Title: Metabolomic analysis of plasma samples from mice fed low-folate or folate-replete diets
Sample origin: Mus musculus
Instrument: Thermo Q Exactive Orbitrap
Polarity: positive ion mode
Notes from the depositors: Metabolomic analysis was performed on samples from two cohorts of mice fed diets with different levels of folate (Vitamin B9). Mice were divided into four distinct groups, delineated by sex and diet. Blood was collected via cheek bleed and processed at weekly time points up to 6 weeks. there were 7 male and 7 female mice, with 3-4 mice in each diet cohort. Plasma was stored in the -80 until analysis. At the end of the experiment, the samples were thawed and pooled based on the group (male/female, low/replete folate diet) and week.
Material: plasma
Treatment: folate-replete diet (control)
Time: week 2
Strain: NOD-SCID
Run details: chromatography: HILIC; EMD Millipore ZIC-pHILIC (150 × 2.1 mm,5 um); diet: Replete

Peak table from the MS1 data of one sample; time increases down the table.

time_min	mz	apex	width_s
9.83	809.585	3.5e5	80
9.83	898.917	2.3e5	15
9.83	212.177	2.1e5	92
9.83	179.137	1.6e5	15
9.85	708.181	4.1e5	6
9.85	711.013	3.6e5	12
9.85	164.091	2.8e5	31
9.85	215.094	2.5e5	92
9.85	789.466	2.3e5	14
9.85	822.748	2.2e5	19
9.85	263.160	1.8e5	7
9.85	150.027	1.8e5	22
9.87	176.093	4.6e5	14
9.87	683.359	3.5e5	32
9.87	780.550	2.8e5	47
9.87	423.183	2.2e5	27
9.87	172.116	1.9e5	81
9.91	750.439	5.7e5	15
9.91	153.071	3.8e5	9
9.91	787.813	3.7e5	9
9.91	970.586	2.8e5	22
9.91	192.024	2.4e5	6
9.91	198.038	2.4e5	11
9.91	714.470	2.1e5	15
9.93	873.527	6.0e5	13
9.93	750.199	6.0e5	11
9.93	683.316	4.9e5	13
9.93	409.172	4.6e5	15
9.93	744.441	4.5e5	19
9.93	791.271	4.2e5	12
9.93	107.065	4.1e5	11
9.93	803.290	3.7e5	12
9.93	199.082	3.5e5	12
9.93	853.304	3.3e5	12
9.93	710.833	3.1e5	11
9.93	683.223	3.0e5	12
9.93	86.060	2.8e5	44
9.93	153.064	2.7e5	9
9.93	781.557	2.5e5	27
9.93	716.194	2.2e5	15
